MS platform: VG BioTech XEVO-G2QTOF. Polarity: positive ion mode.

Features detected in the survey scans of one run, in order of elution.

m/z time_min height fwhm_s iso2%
493.228 8.74 2.6e2 7 -
297.245 8.74 2.5e2 3 -
94.044 8.74 1.8e2 3 -
139.987 8.75 3.8e2 9 -
224.155 8.75 1.5e2 2 -
171.150 8.75 1.2e2 4 -
90.505 8.76 3.8e2 2 -
163.036 8.76 2.1e2 4 -
188.959 8.77 2.0e2 3 -
472.315 8.77 1.3e2 4 -
225.166 8.77 1.3e2 1 -
297.239 8.77 2.4e2 6 -
223.987 8.77 1.5e2 3 -
169.085 8.78 2.7e2 8 -
190.959 8.78 1.8e2 3 -
227.195 8.78 1.2e2 3 -
113.016 8.79 3.6e2 3 -
500.338 8.81 7.0e2 5 -
455.271 8.81 4.8e2 4 -
438.267 8.81 3.4e2 2 -
130.003 8.81 1.5e2 3 -
227.200 8.81 1.4e2 6 -
419.260 8.81 3.8e2 3 -
456.283 8.82 1.8e2 2 -
182.959 8.82 1.2e2 6 -
176.094 8.82 1.5e2 5 -
438.284 8.83 1.7e2 5 -
195.993 8.83 1.6e2 2 -
141.983 8.83 2.6e2 4 -
501.341 8.83 1.9e2 3 -
140.995 8.83 1.8e2 8 -
190.955 8.83 1.4e2 3 -
455.279 8.84 5.0e2 1 -
131.530 8.84 2.1e2 2 -
160.096 8.84 1.5e2 3 -
639.247 8.84 1.3e2 4 -
267.170 8.84 3.0e2 2 -
493.236 8.84 2.0e2 2 -
130.050 8.84 1.6e2 5 -
279.231 8.85 3.0e2 2 -
188.959 8.85 1.6e2 2 -
451.253 8.85 3.4e2 3 -
267.176 8.85 3.2e2 5 -
186.982 8.85 2.3e2 2 -
112.518 8.85 2.2e2 3 -
295.227 8.85 1.8e2 3 -
131.534 8.85 1.5e2 2 -
225.184 8.85 1.5e2 3 -
143.955 8.85 1.3e2 1 -
113.021 8.86 1.6e2 2 -
281.243 8.86 1.8e2 3 -
163.037 8.86 1.3e2 5 -
158.002 8.87 3.8e2 8 -
624.284 8.87 1.3e2 2 -
188.954 8.87 2.1e2 2 -
608.287 8.88 1.4e2 3 -
268.181 8.88 1.3e2 1 -
176.089 8.89 1.6e2 2 -
267.172 8.89 3.5e2 3 -
297.247 8.89 1.5e2 2 -
91.505 8.89 2.2e2 4 -
147.930 8.89 1.9e2 6 -
190.959 8.90 1.6e2 3 -
224.165 8.90 5.1e2 14 -
121.065 8.90 1.4e2 2 -
139.989 8.91 3.1e2 2 -
495.248 8.91 1.4e2 1 -
186.980 8.91 3.0e2 3 -
130.050 8.91 1.5e2 3 -
590.280 8.92 1.3e2 4 -
135.080 8.92 1.3e2 4 -
439.299 8.92 1.7e2 2 -
190.955 8.93 2.0e2 4 -
195.995 8.93 1.5e2 6 -
199.169 8.93 1.5e2 5 -
181.122 8.93 1.3e2 2 -
279.234 8.93 2.8e2 5 -
608.289 8.93 1.7e2 4 -
158.957 8.93 1.6e2 2 -
90.505 8.94 3.8e2 2 -
140.991 8.94 1.3e2 3 -
439.278 8.94 2.6e2 2 -
158.001 8.95 3.0e2 4 -
241.214 8.95 1.8e2 3 -
293.213 8.95 1.3e2 4 -
277.219 8.95 1.7e2 2 -
188.958 8.95 1.6e2 9 -
130.008 8.95 2.0e2 4 -
151.035 8.95 1.5e2 3 -
381.073 8.95 1.4e2 2 -
131.532 8.96 2.1e2 3 -
156.988 8.96 1.4e2 5 -
297.244 8.98 2.2e2 3 -
94.044 8.98 1.9e2 7 -
113.016 8.99 2.4e2 5 -
128.105 8.99 1.5e2 4 -
163.042 8.99 1.5e2 4 -
91.500 8.99 1.6e2 3 -
127.038 8.99 1.2e2 3 -
223.987 9.00 2.4e2 3 -
112.519 9.00 2.7e2 6 -
190.958 9.00 2.2e2 5 -
106.085 9.00 1.3e2 1 -
224.167 9.01 4.0e2 2 -
224.163 9.01 4.6e2 3 -
456.690 9.01 3.5e2 3 -
147.929 9.01 1.8e2 3 -
491.220 9.02 3.1e2 1 -
213.185 9.02 1.3e2 7 -
470.290 9.02 2.5e2 4 -
140.996 9.02 2.4e2 2 -
457.190 9.02 1.9e2 2 -
457.680 9.02 1.6e2 2 -
498.327 9.03 5.5e2 2 -
267.175 9.03 4.4e2 3 -
435.246 9.03 3.8e2 3 -
171.151 9.03 1.6e2 2 -
279.230 9.04 2.9e2 3 -
169.086 9.04 2.8e2 4 -
498.319 9.04 4.0e2 3 -
110.019 9.04 2.7e2 2 -
130.048 9.04 2.1e2 4 -
165.981 9.04 1.7e2 2 -
141.983 9.05 1.9e2 2 -
456.681 9.05 5.1e2 1 -
139.987 9.06 4.9e2 10 -
281.250 9.06 1.8e2 2 -
158.959 9.06 2.0e2 4 -
335.198 9.06 1.5e2 2 -
456.687 9.06 3.1e2 2 -
149.931 9.07 2.1e2 3 -
130.007 9.08 2.1e2 1 -
281.243 9.08 1.8e2 1 -
337.276 9.09 3.7e2 5 -
284.330 9.10 4.8e2 3 -
223.991 9.10 2.1e2 9 -
188.955 9.10 1.6e2 2 -
143.036 9.11 1.4e2 3 -
113.018 9.12 2.1e2 4 -
643.202 9.12 1.8e2 4 -
121.064 9.12 1.3e2 5 -
111.521 9.15 5.8e2 6 -
288.634 9.15 2.9e2 4 -
639.244 9.15 2.4e2 4 -
112.517 9.15 2.3e2 6 -
281.245 9.15 2.3e2 7 -
412.212 9.15 2.2e2 4 -
297.241 9.15 1.9e2 8 -
240.095 9.15 1.8e2 5 -
673.277 9.15 1.7e2 5 -
135.080 9.15 1.4e2 9 -
125.096 9.15 1.4e2 4 -
186.983 9.16 2.4e2 6 -
335.257 9.18 8.2e2 5 -
279.233 9.18 4.1e2 8 -
532.361 9.18 2.6e2 3 -
287.124 9.18 1.8e2 4 -
537.309 9.18 2.4e2 4 -
277.134 9.18 1.7e2 4 -
546.359 9.18 1.3e2 5 -
497.312 9.19 8.0e2 4 -
243.210 9.19 4.3e2 5 -
560.378 9.19 3.5e2 4 -
269.147 9.19 3.4e2 5 -
543.283 9.19 2.9e2 4 -
336.267 9.19 2.5e2 4 -
269.649 9.19 2.1e2 3 -
533.352 9.19 1.6e2 6 -
158.006 9.19 1.5e2 5 -
149.022 9.19 1.5e2 4 -
269.176 9.20 1.4e2 5 -
286.124 9.21 4.5e2 5 -
532.339 9.21 4.4e2 5 -
262.222 9.21 2.8e2 2 -
163.036 9.21 1.9e2 8 -
158.960 9.22 2.4e2 8 -
141.981 9.22 1.8e2 5 -
381.082 9.22 1.3e2 5 -
497.321 9.23 4.4e2 3 -
135.075 9.25 1.7e2 2 -
130.047 9.25 1.5e2 5 -
91.502 9.25 3.0e2 2 -
142.127 9.25 1.7e2 4 -
112.521 9.26 1.9e2 2 -
311.253 9.26 1.5e2 1 -
142.119 9.27 1.8e2 3 -
151.035 9.27 1.5e2 4 -
641.300 9.27 1.8e2 4 -
149.928 9.27 1.3e2 3 -
521.355 9.30 2.4e2 2 -
188.959 9.30 1.6e2 6 -
685.275 9.30 1.5e2 3 -
111.521 9.30 4.2e2 9 -
478.293 9.30 2.9e2 4 -
186.975 9.30 1.7e2 4 -
521.343 9.31 3.3e2 5 -
624.295 9.31 2.0e2 3 -
156.993 9.31 1.3e2 5 -
148.061 9.31 1.3e2 3 -
140.996 9.32 2.0e2 4 -
353.269 9.32 1.9e2 2 -
112.514 9.32 1.7e2 2 -
608.287 9.32 1.5e2 2 -
131.531 9.32 2.2e2 1 -
113.103 9.32 1.4e2 2 -
190.961 9.32 1.6e2 4 -
297.234 9.32 1.3e2 2 -
253.215 9.33 1.4e2 3 -
153.126 9.34 1.6e2 5 -
110.022 9.34 1.3e2 2 -
326.378 9.34 4.3e2 4 -
255.232 9.34 2.4e2 3 -
149.928 9.34 1.3e2 2 -
151.072 9.34 1.3e2 4 -
279.234 9.35 2.9e2 2 -
156.990 9.35 2.1e2 4 -
182.962 9.36 1.3e2 7 -
311.256 9.36 3.7e2 4 -
149.932 9.36 1.8e2 1 -
130.007 9.37 1.8e2 4 -
94.042 9.37 2.1e2 3 -
151.036 9.37 1.8e2 2 -
141.982 9.38 3.2e2 6 -
90.507 9.38 5.1e2 8 -
140.994 9.38 1.8e2 2 -
255.229 9.38 1.8e2 5 -
223.986 9.39 1.4e2 1 -
128.107 9.39 1.4e2 7 -
110.020 9.39 2.0e2 4 -
297.249 9.39 1.3e2 3 -
311.260 9.40 2.9e2 8 -
169.086 9.40 3.3e2 3 -
163.040 9.40 3.2e2 1 -
176.090 9.40 1.3e2 2 -
623.253 9.40 5.7e2 3 -
624.265 9.40 2.1e2 3 -
153.129 9.40 1.4e2 3 -
130.049 9.41 2.2e2 7 -
112.518 9.41 2.4e2 6 -
94.045 9.41 1.7e2 2 -
178.989 9.41 1.6e2 3 -
148.058 9.41 1.3e2 3 -
149.930 9.42 1.6e2 6 -
652.258 9.42 1.4e2 2 -
90.503 9.43 3.9e2 2 -
132.528 9.43 1.5e2 4 -
623.261 9.43 2.1e2 2 -
121.063 9.44 1.7e2 3 -
176.092 9.44 1.9e2 2 -
284.915 9.44 1.8e2 4 -
224.163 9.44 3.9e2 3 -
94.044 9.44 2.2e2 2 -
158.001 9.44 1.7e2 4 -
653.271 9.47 2.4e2 3 -
90.500 9.47 2.2e2 2 -
169.089 9.47 2.1e2 3 -
279.233 9.47 3.5e2 1 -
158.960 9.47 2.4e2 3 -
295.224 9.47 1.5e2 4 -
114.016 9.47 1.4e2 5 -
311.252 9.48 2.7e2 3 -
140.993 9.48 2.3e2 4 -
110.019 9.48 2.0e2 5 -
151.036 9.48 1.6e2 3 -
112.518 9.48 3.3e2 4 -
609.274 9.49 1.6e2 3 -
148.059 9.49 1.3e2 3 -
153.126 9.49 1.4e2 4 -
224.165 9.49 6.1e2 3 -
156.989 9.50 1.8e2 2 -
91.502 9.50 2.0e2 1 -
101.071 9.50 1.3e2 7 -
90.505 9.51 5.3e2 2 -
223.989 9.51 2.1e2 7 -
113.016 9.51 2.8e2 3 -
149.929 9.51 1.3e2 4 -
223.982 9.51 1.2e2 2 -
653.258 9.52 3.1e2 3 -
255.239 9.52 1.4e2 1 -
147.930 9.53 1.7e2 9 -
652.246 9.53 1.6e2 2 -
160.985 9.53 1.3e2 2 -
130.048 9.54 2.5e2 1 -
112.516 9.54 1.4e2 2 -
160.095 9.54 1.4e2 3 -
190.958 9.54 1.4e2 2 -
255.232 9.55 2.4e2 1 -
148.061 9.55 1.4e2 2 -
102.126 9.55 1.3e2 2 -
188.960 9.55 1.7e2 5 -
608.286 9.55 1.5e2 4 -
280.236 9.55 1.4e2 2 -
186.982 9.55 3.6e2 8 -
223.990 9.55 1.2e2 2 -
279.233 9.56 4.1e2 2 -
652.259 9.56 2.2e2 2 -
156.991 9.56 1.4e2 1 -
115.963 9.56 1.3e2 7 -
151.033 9.56 1.5e2 4 -
141.001 9.56 1.4e2 3 -
90.498 9.57 1.5e2 1 -
225.195 9.57 1.4e2 2 -
85.075 9.57 1.3e2 2 -
139.987 9.57 5.8e2 17 -
141.984 9.57 3.0e2 2 -
158.002 9.57 1.8e2 2 -
188.955 9.57 1.7e2 3 -
281.242 9.57 1.4e2 2 -
279.230 9.58 3.9e2 2 -
281.251 9.58 1.7e2 2 -
381.075 9.58 1.5e2 3 -
624.295 9.59 2.4e2 2 -
149.932 9.59 1.4e2 1 -
281.248 9.60 1.9e2 7 -
311.253 9.61 2.1e2 4 -
153.126 9.61 1.8e2 5 -
128.105 9.61 1.7e2 2 -
255.235 9.61 2.9e2 1 -
110.018 9.61 2.0e2 4 -
169.086 9.61 2.0e2 4 -
94.046 9.61 1.6e2 10 -
148.060 9.61 1.5e2 7 -
354.411 9.62 8.0e2 4 -
140.997 9.62 1.4e2 5 -
130.008 9.62 1.2e2 3 -
131.531 9.64 2.5e2 4 -
284.909 9.64 2.2e2 5 -
114.015 9.64 1.3e2 3 -
121.063 9.64 1.3e2 2 -
624.281 9.64 1.2e2 4 -
608.279 9.65 1.5e2 2 -
91.505 9.65 1.8e2 5 -
169.083 9.65 2.4e2 1 -
156.992 9.65 1.8e2 5 -
128.108 9.66 1.3e2 2 -
140.991 9.66 2.5e2 2 -
354.416 9.67 2.0e2 1 -
156.989 9.67 1.8e2 2 -
130.051 9.67 1.8e2 2 -
624.292 9.67 1.5e2 3 -
182.965 9.67 1.3e2 5 -
437.265 9.67 3.1e2 2 -
255.231 9.67 2.3e2 3 -
90.507 9.67 4.7e2 13 -
158.958 9.67 2.0e2 1 -
131.534 9.68 1.8e2 4 -
110.019 9.68 2.0e2 3 -
267.173 9.68 1.2e2 3 -
190.954 9.69 1.6e2 2 -
121.065 9.69 1.5e2 4 -
279.229 9.69 1.6e2 2 -
91.503 9.70 1.9e2 2 -
163.038 9.71 2.4e2 2 -
91.508 9.71 2.1e2 2 -
171.149 9.71 1.4e2 4 -
156.991 9.71 1.9e2 2 -
142.123 9.72 3.7e2 5 -
158.960 9.72 1.7e2 2 -
188.954 9.72 1.3e2 3 -
139.987 9.72 5.4e2 3 -
255.232 9.72 3.5e2 2 -
223.990 9.72 2.1e2 2 -
279.235 9.72 1.8e2 3 -
454.295 9.72 1.6e2 3 -
142.119 9.73 3.2e2 1 -
112.518 9.73 2.9e2 6 -
147.931 9.73 2.3e2 4 -
131.532 9.73 2.1e2 2 -
101.070 9.73 1.6e2 1 -
284.913 9.74 1.4e2 3 -
281.240 9.75 1.7e2 3 -
149.928 9.75 1.8e2 4 -
121.066 9.75 1.9e2 1 -
91.503 9.76 2.1e2 2 -
112.516 9.76 2.2e2 2 -
153.126 9.76 1.2e2 3 -
186.981 9.77 3.2e2 7 -
132.530 9.77 1.7e2 2 -
255.229 9.77 2.7e2 2 -
454.283 9.78 1.8e2 2 -
223.992 9.78 1.8e2 3 -
135.081 9.78 1.6e2 5 -
130.051 9.79 1.9e2 5 -
281.251 9.79 1.3e2 4 -
160.096 9.79 1.3e2 3 -
106.087 9.79 1.4e2 4 -
171.149 9.79 1.3e2 3 -
224.161 9.79 5.3e2 4 -
128.108 9.79 2.0e2 3 -
94.043 9.79 1.7e2 6 -
227.200 9.82 1.4e2 2 -
687.264 9.82 1.4e2 1 -
112.518 9.83 3.6e2 3 -
113.019 9.83 2.2e2 4 -
190.957 9.83 1.6e2 7 -
140.997 9.83 2.1e2 4 -
169.086 9.84 2.6e2 5 -
283.261 9.84 1.9e2 1 -
94.045 9.84 2.1e2 6 -
158.963 9.84 2.0e2 1 -
